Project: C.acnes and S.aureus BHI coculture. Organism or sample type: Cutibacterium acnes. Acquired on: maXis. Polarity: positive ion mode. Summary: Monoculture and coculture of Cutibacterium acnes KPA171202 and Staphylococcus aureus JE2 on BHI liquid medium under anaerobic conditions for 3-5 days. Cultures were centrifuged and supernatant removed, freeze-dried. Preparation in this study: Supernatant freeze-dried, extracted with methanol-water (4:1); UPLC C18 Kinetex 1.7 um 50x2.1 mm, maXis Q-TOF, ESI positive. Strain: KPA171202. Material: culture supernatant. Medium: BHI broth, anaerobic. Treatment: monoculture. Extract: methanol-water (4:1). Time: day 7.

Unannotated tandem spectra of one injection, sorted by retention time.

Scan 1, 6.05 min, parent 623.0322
strong (>30%): 477.9890 540.0058 558.0172 623.0322
medium (5-30%): 287.9468 289.9444 291.9399 331.9539 351.9584 393.9693 413.9771 415.9725 455.9875 457.9831 475.9945 478.9875 541.0093
weak (<5%): 290.9278

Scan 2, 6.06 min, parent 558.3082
strong (>30%): 236.1389
medium (5-30%): 120.0780 151.0496 163.0495 183.1473 197.1278 211.1418 215.1405 216.1404 217.1189 219.1127 229.1549 230.1118 237.1285 244.1289 264.1347 285.1399 295.1596

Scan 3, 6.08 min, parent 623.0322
strong (>30%): 477.9892 540.0050 558.0153 623.0311
medium (5-30%): 289.9431 331.9511 351.9606 393.9706 413.9773 415.9724 455.9875 457.9820 475.9932 541.0086
weak (<5%): 287.9467 353.9557 373.9641 559.0187

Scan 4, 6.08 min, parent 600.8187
strong (>30%): 229.1544 245.1354 383.2285 411.2231
medium (5-30%): 136.0748 183.1496 211.1418 217.1333 230.1569 247.1179 273.1363 275.1129 286.1751 294.1471 312.1568 326.2070 360.1893 384.2322

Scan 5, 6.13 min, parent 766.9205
strong (>30%): 344.1810 409.2071 508.2762 583.3203 607.3445
medium (5-30%): 169.1334 227.1007 229.1546 244.1295 310.1384 342.1808 345.1839 381.2137 410.2090 455.2641 480.2818 509.2810 584.3259

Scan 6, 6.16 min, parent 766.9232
strong (>30%): 227.1040 229.1531 344.1809 409.2089 508.2773 583.3221 607.3452
medium (5-30%): 169.1310 244.1296 310.1427 345.1851 381.2137 410.2102 455.2638 480.2810 509.2826 584.3255 608.3523

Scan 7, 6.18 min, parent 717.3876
strong (>30%): 245.1127 409.2090 508.2774 583.3214
medium (5-30%): 169.1344 197.1279 229.1534 246.1178 310.1363 342.1797 381.2136 410.2106 455.2650 480.2822 509.2793 584.3235 607.3433 682.3885

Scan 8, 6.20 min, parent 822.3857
strong (>30%): 229.1543 440.2496 491.1766
medium (5-30%): 212.1046 213.0875 215.1416 230.1527 244.1267 274.0926 284.1228 360.1904 441.2519 487.1824 488.1926 534.2171 558.2178 562.2125 647.3002

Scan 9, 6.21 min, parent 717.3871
strong (>30%): 245.1131 409.2075 508.2740 583.3210
medium (5-30%): 169.1330 229.1534 244.1284 246.1138 310.1375 342.1823 381.2137 410.2103 427.2694 455.2614 480.2787 509.2758 584.3266 607.3455

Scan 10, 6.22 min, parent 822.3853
strong (>30%): 229.1549 440.2492 491.1757 562.2120
medium (5-30%): 212.1012 213.0877 230.1557 284.1208 288.1180 344.1850 376.1451 441.2567 473.1657 492.1788 534.2180 535.2255 563.2200 647.3041

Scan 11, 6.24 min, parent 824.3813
strong (>30%): 229.1539 440.2479 491.1758 534.2211 562.2145
medium (5-30%): 212.1017 230.1595 244.1292 275.0992 288.1201 343.1964 376.1481 441.2478 445.1727 473.1683 492.1757 563.2141 647.3107

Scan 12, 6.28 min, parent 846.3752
strong (>30%): 216.0970 234.1087 245.1143 595.2709 670.3424 693.2419
medium (5-30%): 217.0785 229.1538 230.1116 244.1307 344.1786 360.1938 452.1888 671.3461 757.3745 766.4010 843.4147 844.4259

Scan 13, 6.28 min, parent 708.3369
strong (>30%): 229.1545 241.0816 440.2474
medium (5-30%): 212.1025 230.1122 230.1578 242.0833 244.1331 245.1142 259.0934 302.1353 330.1297 331.1323 452.1814 516.2119 534.2198 535.2141 647.2936

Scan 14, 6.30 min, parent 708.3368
strong (>30%): 229.1540 241.0820 440.2520
medium (5-30%): 184.1072 212.1027 230.1109 230.1563 242.0871 244.1328 245.1127 259.0936 260.0979 302.1327 314.1440 330.1278 441.2571 534.2152 647.3008

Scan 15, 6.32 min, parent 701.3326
strong (>30%): 229.1554
medium (5-30%): 167.0832 185.0898 212.1029 227.0679 230.1553 245.0790 245.1094 288.1182 314.1529 316.1152 317.1184 332.1448 413.1629 440.2523 516.2117 534.2218 647.3032

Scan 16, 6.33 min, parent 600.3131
strong (>30%): 244.0961 247.1182 275.1141
medium (5-30%): 183.1471 211.1452 227.1195 229.1541 230.1078 248.1185 255.1109 256.1234 263.1380 276.1191 283.1094 343.1682 360.1932 361.1953 372.1686

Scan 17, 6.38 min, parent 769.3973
strong (>30%): 229.1530 329.0968 442.1805
medium (5-30%): 199.1070 212.1020 215.1376 227.1008 230.1168 230.1592 244.1332 245.1134 311.0897 330.1002 340.1441 344.1874 414.1857 443.1842 541.2540

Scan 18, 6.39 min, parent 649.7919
strong (>30%): 229.1531 244.1257 312.1555 397.2036
medium (5-30%): 147.0769 195.0792 201.1225 215.1367 225.1201 230.1119 310.2214 322.1398 330.1625 340.1564 407.2002 496.2788 535.2168 647.3243

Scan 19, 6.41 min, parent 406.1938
strong (>30%): 307.1262 406.1958
medium (5-30%): 237.1214 308.1302
weak (<5%): 140.0668 147.0999 152.1043 195.0741 199.0802 210.0733 211.0800 212.1862 215.0167 245.1233 259.1213 306.1401 360.1863 362.1597

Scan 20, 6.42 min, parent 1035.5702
strong (>30%): 245.1130 583.3236 827.4269
medium (5-30%): 246.1128 344.1795 373.1657 384.2176 406.1929 409.2390 519.2911 584.3378 638.3491 649.2926 828.4295 848.4395 849.4553 978.5748 1032.6093

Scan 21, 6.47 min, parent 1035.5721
strong (>30%): 245.1123
medium (5-30%): 230.1151 246.1136 308.1926 344.1836 373.1703 507.2451 537.2939 583.3238 584.3225 620.3210 638.3520 827.4438 828.4374 848.4532 927.5182 1032.6063 1033.6027

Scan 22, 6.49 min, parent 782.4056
strong (>30%): 782.4057
medium (5-30%): 230.1156 654.3454 737.3845
weak (<5%): 215.1395 229.1517 244.1266 245.1127 255.1100 344.1825 360.1903 381.1629 406.1983 456.2277 511.2868 655.3491 765.3705 766.3810

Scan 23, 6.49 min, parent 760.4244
strong (>30%): 244.1284 293.1853 321.1806
medium (5-30%): 147.0764 227.1024 229.1541 230.1127 245.1309 265.1906 294.1916 322.1834 344.1812 418.2333 517.3001
weak (<5%): 180.1044 215.1431 419.2410 489.3071

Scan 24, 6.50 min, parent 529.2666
strong (>30%): 227.1170 255.1129
medium (5-30%): 130.0642 228.1198 229.1532 256.1151 283.1082
weak (<5%): 120.0818 129.0986 155.0865 181.0679 197.1282 201.0879 211.1048 229.1236 252.1332 257.1172 284.1119

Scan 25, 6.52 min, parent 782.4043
strong (>30%): 782.4072
medium (5-30%): 147.0795 186.1230 214.1041 229.1540 230.1127 244.1304 245.1119 343.1507 456.2405 654.3489 655.3577 765.3920
weak (<5%): 285.1187 312.1283 409.2471 534.2122 779.3750

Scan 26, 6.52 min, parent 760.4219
strong (>30%): 244.1297 293.1844
medium (5-30%): 147.0739 180.1038 183.1541 211.1440 217.1304 227.1023 229.1514 245.1254 265.1873 283.1044 294.1889 321.1807 322.1808 344.1837 397.2167 418.2326

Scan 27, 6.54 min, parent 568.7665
strong (>30%): 186.1240 201.1229 284.1230 312.1530 397.2098
medium (5-30%): 141.1023 187.1208 214.1158 229.1204 229.1538 230.1113 244.1254 296.0973 324.0990 369.2083 398.2080 468.2734 496.2803

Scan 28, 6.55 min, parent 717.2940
strong (>30%): 102.0542 213.0850 225.1227 244.1286 245.0764 259.0923 354.1635 457.1569
medium (5-30%): 185.0926 195.0759 197.1270 215.1385 229.1565 241.0815 243.1339 245.1215 324.1183 483.2109

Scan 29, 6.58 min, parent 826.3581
strong (>30%): 187.0707 201.1204 300.1517 312.1537 399.2231 428.1406 728.3846 826.3585
medium (5-30%): 211.1394 213.0888 229.1184 229.1554 230.1151 244.1279 294.1474 301.1601 330.1646 527.2118

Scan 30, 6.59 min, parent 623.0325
strong (>30%): 477.9897 540.0052 558.0156 623.0319
medium (5-30%): 273.1344 289.9448 331.9540 351.9604 393.9706 413.9767 415.9725 455.9886 457.9832 475.9953 541.0099
weak (<5%): 290.9259 353.9539 395.9705

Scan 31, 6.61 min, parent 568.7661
strong (>30%): 186.1229 201.1225 284.1248 397.2076
medium (5-30%): 155.0819 169.0957 187.1267 214.1167 229.1141 230.1113 266.1508 285.1280 312.1546 330.1617 369.2125 398.2104 468.2820 496.2736

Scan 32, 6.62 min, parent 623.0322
strong (>30%): 477.9890 540.0056 558.0148 623.0320
medium (5-30%): 273.1336 289.9431 331.9531 351.9602 393.9701 413.9769 415.9716 455.9867 457.9848 475.9924 541.0093
weak (<5%): 290.9292 353.9554 478.9832

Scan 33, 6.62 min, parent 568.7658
strong (>30%): 186.1232 201.1231 284.1246 312.1560 397.2062
medium (5-30%): 141.1006 155.0799 169.0957 187.1254 214.1162 229.1136 230.1146 266.1487 285.1260 330.1655 369.2127 468.2831 496.2729

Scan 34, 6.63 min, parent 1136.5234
strong (>30%): 397.2064 825.4348 923.4086 924.4173 1136.5214
medium (5-30%): 229.1544 284.1251 496.2779 527.2154 610.3158 625.3084 709.3843 710.3908 826.4400 838.4286 925.4131 1038.5529 1039.5432

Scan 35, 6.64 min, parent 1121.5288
strong (>30%): 1121.5217
medium (5-30%): 230.1125 245.1131 337.2225 365.2168 366.2200 594.3259 595.3340 1104.5032 1105.5010
weak (<5%): 229.1570 244.1314 344.1785 376.1894 596.3279 781.4780 926.5032 1106.5032

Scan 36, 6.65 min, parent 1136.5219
strong (>30%): 284.1243 397.2082 610.3201 825.4374 923.4073 924.4128 1136.5194
medium (5-30%): 398.2136 496.2809 497.2841 527.2128 625.3115 641.2945 709.3873 826.4447 925.4208 1038.5468 1039.5533

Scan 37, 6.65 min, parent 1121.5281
strong (>30%): 1121.5240
medium (5-30%): 204.0882 229.1494 230.1145 245.1193 344.1808 365.2157 583.3174 594.3261 595.3200
weak (<5%): 183.1506 244.1378 337.2167 383.2261 926.5037 927.5076 1104.4958 1105.5079

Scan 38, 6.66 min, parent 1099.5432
strong (>30%): 337.2209 365.2177 594.3224 595.3262
medium (5-30%): 217.1287 229.1522 230.1126 263.1364 338.2265 344.1835 359.1590 366.2207 383.2229 440.2482 506.2275 583.3210 596.3240 870.4299

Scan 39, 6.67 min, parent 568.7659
strong (>30%): 186.1228 201.1238 284.1239 397.2079
medium (5-30%): 127.0854 141.1011 155.0814 169.0961 187.1261 214.1183 266.1488 285.1269 312.1555 330.1662 369.2131 398.2114 429.2343 496.2755

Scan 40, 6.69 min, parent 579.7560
strong (>30%): 186.1235
medium (5-30%): 136.0744 141.1023 147.0746 169.0956 170.1009 187.0733 187.1230 199.0692 201.1239 214.1196 215.1278 229.1544 244.1293 284.1224 312.1557 326.2030 397.2079

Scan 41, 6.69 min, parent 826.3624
strong (>30%): 187.0721 201.1230 229.1522 300.1523 312.1517
medium (5-30%): 215.1348 227.1038 230.1141 236.1418 239.1761 245.1093 313.1517 330.1671 360.1837 399.2205 428.1406 728.3853 826.3654

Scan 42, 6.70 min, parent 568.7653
strong (>30%): 186.1226 201.1228 284.1236 397.2079
medium (5-30%): 141.1007 155.0800 169.0959 187.1261 214.1179 266.1484 285.1248 312.1546 330.1661 369.2129 398.2126 429.2343 468.2808 496.2752

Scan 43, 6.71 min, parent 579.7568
strong (>30%): 186.1230
medium (5-30%): 141.1008 169.0942 201.1212 208.0991 214.1160 244.1244 284.1225 285.1247 312.1570 397.2073
weak (<5%): 155.0797 183.1465 187.1251 245.1187 259.1093 369.2106 429.2320

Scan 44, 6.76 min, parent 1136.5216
strong (>30%): 397.2079 496.2745 825.4329 923.4108 924.4171 1136.5220
medium (5-30%): 284.1245 369.2113 398.2126 610.3181 611.3215 625.3193 709.3882 710.3878 826.4341 925.4135 1038.5455 1039.5474

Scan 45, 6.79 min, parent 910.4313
strong (>30%): 910.4296
medium (5-30%): 797.3486
weak (<5%): 184.1091 211.1378 230.1113 230.1550 243.1278 244.1280 245.1169 273.1465 334.1372 344.1862 360.1930 383.2448 405.2116 440.2439 649.3362 798.3401

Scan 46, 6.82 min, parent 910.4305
strong (>30%): 910.4304
medium (5-30%): 797.3420
weak (<5%): 229.1526 244.1290 245.1088 258.1143 284.1335 344.1884 359.1689 361.1617 383.2292 384.2250 405.2089 527.2774 583.3193 649.3323 681.3253 798.3506

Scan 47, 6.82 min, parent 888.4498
strong (>30%): 229.1546 383.2271
medium (5-30%): 155.0799 230.1580 286.1761 344.1815 359.1578 384.2328 506.2292
weak (<5%): 227.1033 230.1176 245.1227 287.1775 337.2245 338.2240 360.1622 365.2183 385.2324

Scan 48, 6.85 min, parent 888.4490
strong (>30%): 229.1546 383.2288
medium (5-30%): 155.0828 227.1041 230.1107 230.1562 244.1292 245.1287 267.1350 270.1468 286.1772 344.1823 359.1614 384.2309 506.2204 789.3378 790.3369
weak (<5%): 385.2341

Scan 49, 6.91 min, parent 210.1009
strong (>30%): 210.1014
medium (5-30%): 115.0515 138.1259 141.0683 142.0639 155.0623 165.0675 167.0705 169.0721 180.0840 182.0569 183.0925 185.0690
weak (<5%): 143.0606 154.0636 163.0859 194.0673 195.0750

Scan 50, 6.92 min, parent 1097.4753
strong (>30%): 229.1550 369.1393 501.1933 612.2264 613.2261 741.2740 869.3386
medium (5-30%): 244.1270 258.1098 355.1255 357.2146 373.1368 595.1990 629.2566 673.3569 742.2651 758.2958 870.3419

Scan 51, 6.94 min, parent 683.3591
strong (>30%): 230.1127
medium (5-30%): 213.0863 231.1148 355.1884
weak (<5%): 133.0609 211.1472 214.0865 214.1061 215.1437 229.1513 232.1198 244.1292 327.1924 329.1830 356.1911 622.0266 680.2935 681.2894

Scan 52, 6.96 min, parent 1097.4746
strong (>30%): 229.1538 357.2129 369.1398 484.1683 501.1947 612.2254 741.2710 869.3276
medium (5-30%): 245.1115 339.2037 340.1946 373.1302 502.1995 613.2283 629.2444 724.2615 742.2798 870.3273

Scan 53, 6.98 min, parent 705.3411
strong (>30%): 688.3149 705.3410
medium (5-30%): 211.1437 215.1378 229.1552 244.1269 245.1293 270.2417 286.1460 349.1730 464.2496 465.2491 590.3164 591.2955 616.3335 617.3356 689.3127 703.2860

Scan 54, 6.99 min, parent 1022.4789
strong (>30%): 496.2725 924.5005 1022.4805
medium (5-30%): 229.1526 245.1118 284.1246 344.1854 383.1923 397.2032 429.2301 468.2841 497.2805 567.3530 583.3240 595.3479 724.4042 923.4255 925.5036

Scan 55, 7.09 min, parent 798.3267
strong (>30%): 459.1855 798.3312
medium (5-30%): 215.1377 229.1529 244.1283 245.1148 460.1848 574.2079 711.3018
weak (<5%): 136.0770 230.1120 290.1423 372.1584 379.1778 461.1888 736.3408 780.3114 781.3239

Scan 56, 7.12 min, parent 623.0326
strong (>30%): 477.9892 540.0057 558.0171 623.0333
medium (5-30%): 289.9430 331.9527 351.9590 353.9560 393.9717 395.9653 413.9767 415.9727 455.9873 457.9835 475.9930 541.0098
weak (<5%): 290.9265 373.9619

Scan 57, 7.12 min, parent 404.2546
strong (>30%): 202.1586 291.1701
medium (5-30%): 119.0870 134.0956 146.0944 203.1635 245.1660 259.1816 260.1798 287.1696 292.1679 404.2553
weak (<5%): 135.0998 147.1004 171.0144 192.1001 204.1649 305.1895

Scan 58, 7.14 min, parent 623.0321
strong (>30%): 477.9909 540.0066 558.0178 623.0331
medium (5-30%): 289.9431 331.9546 351.9620 353.9551 393.9717 413.9774 415.9741 455.9882 457.9832 475.9944 541.0097
weak (<5%): 269.9379 333.9493 478.9915

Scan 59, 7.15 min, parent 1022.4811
strong (>30%): 496.2721 924.5017 1022.4816
medium (5-30%): 197.1270 284.1223 383.1959 397.2101 430.2364 468.2823 497.2783 567.3546 595.3486 596.3467 625.3218 724.3887 827.4177 925.5031 926.5124

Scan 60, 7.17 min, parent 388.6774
strong (>30%): 136.0746 197.1277 203.1036
medium (5-30%): 106.0478 137.0805 141.0664 159.0767 185.0930 187.0709 188.0681 198.1314 204.1069 223.1414 225.1255 226.1244 276.1325 294.1504 340.1511

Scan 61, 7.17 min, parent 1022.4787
strong (>30%): 496.2759 595.3479 924.5020 1022.4759
medium (5-30%): 230.1138 244.1264 245.1137 284.1250 369.2148 383.1918 384.1888 397.2056 468.2776 596.3507 724.3846 825.4348 923.4049 925.5002

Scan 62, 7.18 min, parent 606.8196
strong (>30%): 230.1109 365.2168
medium (5-30%): 120.0790 136.0768 147.0775 155.0779 183.1498 213.0879 217.1255 226.1207 229.1547 231.1166 240.1684 245.1241 251.1019 252.1335 337.2247 399.2078

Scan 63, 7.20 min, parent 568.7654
strong (>30%): 186.1238 284.1235
medium (5-30%): 127.0861 155.0792 169.0950 193.0962 201.1211 214.1174 226.1145 229.1577 230.1144 300.1551 312.1560 369.2141 397.2092 429.2331 468.2506 496.2740

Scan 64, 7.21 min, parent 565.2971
strong (>30%): 193.0962 226.1190 230.1136
medium (5-30%): 186.1215 194.1024 213.0882 214.1197 221.0943 231.1189 266.1479 284.1251 312.1599 339.2000 446.1985 468.2494 469.2475 559.2840 560.2858

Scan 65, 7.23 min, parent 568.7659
strong (>30%): 186.1221 201.1223 230.1150 284.1245 397.2066
medium (5-30%): 127.0852 155.0803 169.0975 187.1273 193.0969 214.1197 244.1311 265.1292 266.1484 312.1586 330.1641 369.2113 429.2290

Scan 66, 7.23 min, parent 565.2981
strong (>30%): 186.1224 193.0980 221.0902 226.1189 230.1127 284.1222 468.2455
medium (5-30%): 141.1018 169.0961 194.1023 201.1194 244.1270 265.1346 266.1430 312.1576 339.1945 397.2049 455.2660

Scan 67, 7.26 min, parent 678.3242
strong (>30%): 183.1492 211.1433 229.1539 258.0507 270.2443 325.1276 353.1222
medium (5-30%): 203.1004 212.1491 230.1124 244.1326 245.1234 322.1906 326.1331 326.2056 352.1971 354.1288 450.1783

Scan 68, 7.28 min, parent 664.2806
strong (>30%): 136.0747 203.1020
medium (5-30%): 185.0920 204.1024 229.1519 299.1301 622.0385
weak (<5%): 137.0816 215.1067 215.1393 217.1307 230.1178 231.0939 244.0881 245.1062 261.1216 295.1051 313.1209

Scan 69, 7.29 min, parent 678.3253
strong (>30%): 183.1481 211.1443 229.1551 258.0511 325.1287 353.1223
medium (5-30%): 120.0802 173.0902 230.1148 240.0416 244.1318 270.2404 284.1188 326.1376 326.2093 329.1104 354.1264 450.1779

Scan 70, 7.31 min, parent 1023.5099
strong (>30%): 1023.5106
medium (5-30%): 229.1499 284.1197 383.1917 384.2319 397.2080 468.2799 496.2755 583.3264 595.3475 724.3836 924.5030 925.5143
weak (<5%): 244.1377 300.1548 649.3314 923.4009 926.4932

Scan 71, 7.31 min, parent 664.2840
strong (>30%): 136.0746 203.1022
medium (5-30%): 198.0868 204.1063 229.1555 230.1150 235.1211 244.1322 246.1088 299.1270 462.1853 622.0253
weak (<5%): 120.0798 137.0770 183.1126 278.1094 487.2260 662.3052

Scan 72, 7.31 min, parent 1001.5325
strong (>30%): 229.1526 383.2285
medium (5-30%): 136.0764 155.0806 217.1318 244.1295 245.1296 252.1306 286.1781 326.2038 337.2250 375.1951 384.2291 399.2016 472.2387 513.2043 627.3517 628.3513

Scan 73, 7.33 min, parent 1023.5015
strong (>30%): 496.2747 1023.5074
medium (5-30%): 169.1309 229.1506 284.1213 369.2172 383.1939 384.2347 397.2073 468.2821 497.2726 567.3522 595.3377 625.3115 724.3893 910.4220 924.5091 925.5020

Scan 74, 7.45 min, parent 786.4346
strong (>30%): 786.4382
medium (5-30%): 136.0720 187.1099 217.1194 229.1179 229.1551 230.1192 244.1253 245.1177 320.1107 326.1700 345.1788 360.1934 411.1491 412.2257 515.3207 658.3796 769.4258
